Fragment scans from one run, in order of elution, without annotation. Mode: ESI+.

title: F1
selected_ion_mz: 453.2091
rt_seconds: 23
mz_values: [112.896, 114.894, 266.160, 294.876, 354.052, 355.053, 370.020, 371.026, 379.035, 453.208]
intensity_values: [1.2, 0.9, 0.6, 0.6, 1.1, 9.0, 3.2, 26.3, 1.2, 100.0]

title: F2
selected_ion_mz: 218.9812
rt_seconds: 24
mz_values: [120.962, 136.935]
intensity_values: [2.4, 100.0]

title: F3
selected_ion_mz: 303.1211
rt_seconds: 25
mz_values: [136.940, 138.938, 159.043, 204.925, 204.967, 207.064, 218.944, 220.941, 275.128, 303.120]
intensity_values: [4.8, 24.0, 3.2, 1.8, 1.8, 9.4, 2.0, 10.0, 2.6, 100.0]

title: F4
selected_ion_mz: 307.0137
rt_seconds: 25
mz_values: [166.951, 182.115, 188.071, 202.091, 209.021, 225.052, 225.091, 247.130, 307.014]
intensity_values: [1.3, 0.6, 1.3, 0.6, 0.6, 0.6, 0.7, 0.8, 100.0]

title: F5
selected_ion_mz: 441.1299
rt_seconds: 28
mz_values: [165.090, 283.048, 359.092, 359.100, 381.060, 388.287, 399.055, 424.206, 424.341, 441.133]
intensity_values: [5.2, 5.5, 2.1, 3.3, 7.1, 3.0, 1.3, 2.2, 3.1, 100.0]

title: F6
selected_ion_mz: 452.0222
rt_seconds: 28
mz_values: [332.059, 332.148, 354.049, 370.022, 392.078, 396.082, 399.298, 417.303, 435.300, 452.027]
intensity_values: [71.7, 7.0, 48.9, 100.0, 17.3, 6.0, 6.8, 5.7, 7.9, 56.6]

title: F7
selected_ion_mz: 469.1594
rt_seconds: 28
mz_values: [388.193, 396.107, 406.955, 409.156, 410.174, 415.309, 434.311, 451.128, 452.165, 469.156]
intensity_values: [3.8, 7.6, 3.3, 11.6, 1.9, 1.9, 3.7, 5.1, 24.7, 100.0]

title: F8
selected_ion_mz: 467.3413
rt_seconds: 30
mz_values: [321.261, 338.027, 339.266, 394.089, 409.165, 414.301, 432.310, 450.151, 450.320, 467.344]
intensity_values: [8.0, 6.2, 10.4, 23.4, 18.6, 100.0, 37.8, 19.4, 66.4, 25.6]

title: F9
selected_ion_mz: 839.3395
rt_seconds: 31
mz_values: [425.135, 453.166, 839.338]
intensity_values: [46.3, 100.0, 11.3]

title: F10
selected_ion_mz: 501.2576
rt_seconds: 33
mz_values: [327.192, 402.358, 412.327, 415.224, 430.329, 430.352, 441.051, 448.337, 448.356, 466.335]
intensity_values: [27.1, 30.0, 94.1, 70.1, 55.9, 55.9, 25.1, 47.5, 100.0, 29.1]

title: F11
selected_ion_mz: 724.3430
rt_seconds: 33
mz_values: [310.141, 310.241, 410.165, 415.207, 437.190, 438.198, 453.168, 454.164, 454.189, 724.343]
intensity_values: [73.0, 11.0, 7.2, 14.3, 87.1, 21.7, 19.0, 13.3, 5.8, 100.0]

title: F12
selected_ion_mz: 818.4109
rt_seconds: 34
mz_values: [119.086, 135.081, 267.124, 281.139, 387.180, 404.206, 415.211, 432.238, 818.409]
intensity_values: [11.6, 3.1, 2.2, 6.2, 30.3, 18.5, 100.0, 48.8, 24.1]

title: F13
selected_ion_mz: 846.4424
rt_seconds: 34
mz_values: [119.085, 135.080, 281.138, 295.117, 397.201, 415.210, 432.236, 846.439]
intensity_values: [13.7, 6.6, 14.5, 5.3, 5.5, 100.0, 51.5, 16.5]

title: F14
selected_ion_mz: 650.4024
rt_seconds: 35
mz_values: [119.086, 219.174, 235.180, 236.183, 415.210, 432.238, 437.198, 453.167, 454.168, 650.403]
intensity_values: [6.6, 53.6, 8.2, 4.7, 24.4, 9.5, 3.8, 2.8, 3.5, 100.0]

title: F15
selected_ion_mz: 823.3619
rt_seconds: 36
mz_values: [409.162, 437.193, 453.168, 823.364]
intensity_values: [22.6, 100.0, 2.2, 33.4]

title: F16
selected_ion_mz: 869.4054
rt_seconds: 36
mz_values: [453.167, 454.171, 455.168]
intensity_values: [49.2, 70.0, 100.0]

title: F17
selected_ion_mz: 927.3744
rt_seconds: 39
mz_values: [453.163, 513.114, 513.179, 867.363, 927.383]
intensity_values: [11.6, 2.1, 100.0, 18.2, 51.7]

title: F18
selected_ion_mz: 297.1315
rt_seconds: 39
mz_values: [105.072, 133.064, 193.123, 210.155, 214.157, 239.175, 255.219, 261.225, 279.121, 279.230]
intensity_values: [12.4, 100.0, 5.4, 5.0, 5.7, 6.0, 4.9, 6.2, 10.3, 12.3]

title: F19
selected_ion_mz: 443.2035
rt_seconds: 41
mz_values: [117.076, 119.085, 133.066, 135.075, 149.097, 322.997, 425.330, 426.297, 426.323, 443.207]
intensity_values: [2.9, 60.5, 4.8, 3.1, 3.2, 4.8, 3.8, 3.8, 4.9, 100.0]

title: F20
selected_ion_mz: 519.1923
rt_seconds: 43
mz_values: [119.084, 303.118, 415.210, 416.212, 437.193, 453.160, 459.174, 478.139, 502.283, 519.196]
intensity_values: [3.1, 2.1, 3.5, 7.3, 100.0, 2.1, 10.8, 6.4, 5.1, 21.4]

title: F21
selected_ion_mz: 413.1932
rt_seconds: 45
mz_values: [119.087, 129.056, 133.065, 151.075, 263.130, 279.123, 284.185, 395.188, 396.304, 413.195]
intensity_values: [7.3, 5.4, 97.9, 4.9, 21.9, 80.2, 4.7, 17.5, 15.9, 100.0]

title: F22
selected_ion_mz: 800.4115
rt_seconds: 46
mz_values: [119.086, 135.080, 281.139, 313.121, 369.183, 386.208, 397.200, 415.212, 432.238, 800.411]
intensity_values: [10.1, 2.7, 5.2, 12.6, 61.3, 35.3, 2.6, 100.0, 31.6, 29.9]

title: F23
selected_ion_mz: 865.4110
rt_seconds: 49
mz_values: [437.193, 451.153, 451.208, 453.167, 865.408]
intensity_values: [22.4, 17.9, 100.0, 35.4, 47.3]

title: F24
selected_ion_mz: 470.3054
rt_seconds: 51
mz_values: [74.100, 89.061, 102.129, 133.088, 177.111, 327.202, 389.347, 417.339, 435.345, 453.342]
intensity_values: [18.1, 15.9, 71.3, 23.6, 17.4, 39.2, 16.0, 21.0, 15.0, 100.0]

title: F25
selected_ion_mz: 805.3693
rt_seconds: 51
mz_values: [391.182, 421.214, 437.194, 805.366]
intensity_values: [16.1, 2.2, 100.0, 31.4]

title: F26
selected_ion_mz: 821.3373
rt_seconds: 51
mz_values: [407.182, 437.194, 453.167]
intensity_values: [73.2, 100.0, 22.4]

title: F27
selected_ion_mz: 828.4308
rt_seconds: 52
mz_values: [119.086, 263.127, 397.199, 414.228, 415.212, 432.240, 437.190, 460.269, 828.430]
intensity_values: [13.0, 12.5, 84.4, 100.0, 26.9, 13.9, 5.8, 6.5, 38.0]

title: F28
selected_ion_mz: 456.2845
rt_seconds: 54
mz_values: [88.114, 119.084, 156.140, 321.242, 375.329, 385.315, 403.323, 421.336, 439.341, 456.284]
intensity_values: [29.7, 5.9, 7.9, 5.2, 13.1, 12.5, 24.9, 32.7, 34.9, 100.0]

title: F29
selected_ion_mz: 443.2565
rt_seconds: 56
mz_values: [59.064, 119.085, 147.115, 264.133, 371.339, 389.341, 398.201, 407.352, 425.354, 443.260]
intensity_values: [18.4, 18.2, 19.2, 6.3, 3.7, 63.1, 7.7, 32.5, 11.3, 100.0]

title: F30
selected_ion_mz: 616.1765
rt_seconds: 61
mz_values: [256.300, 257.304, 270.314, 459.281, 465.180, 498.151, 557.163, 599.250, 599.436, 616.177]
intensity_values: [26.3, 8.7, 0.8, 1.3, 1.4, 1.1, 9.6, 1.2, 1.7, 100.0]

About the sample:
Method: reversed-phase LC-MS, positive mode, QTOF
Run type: pooled QC
Dataset: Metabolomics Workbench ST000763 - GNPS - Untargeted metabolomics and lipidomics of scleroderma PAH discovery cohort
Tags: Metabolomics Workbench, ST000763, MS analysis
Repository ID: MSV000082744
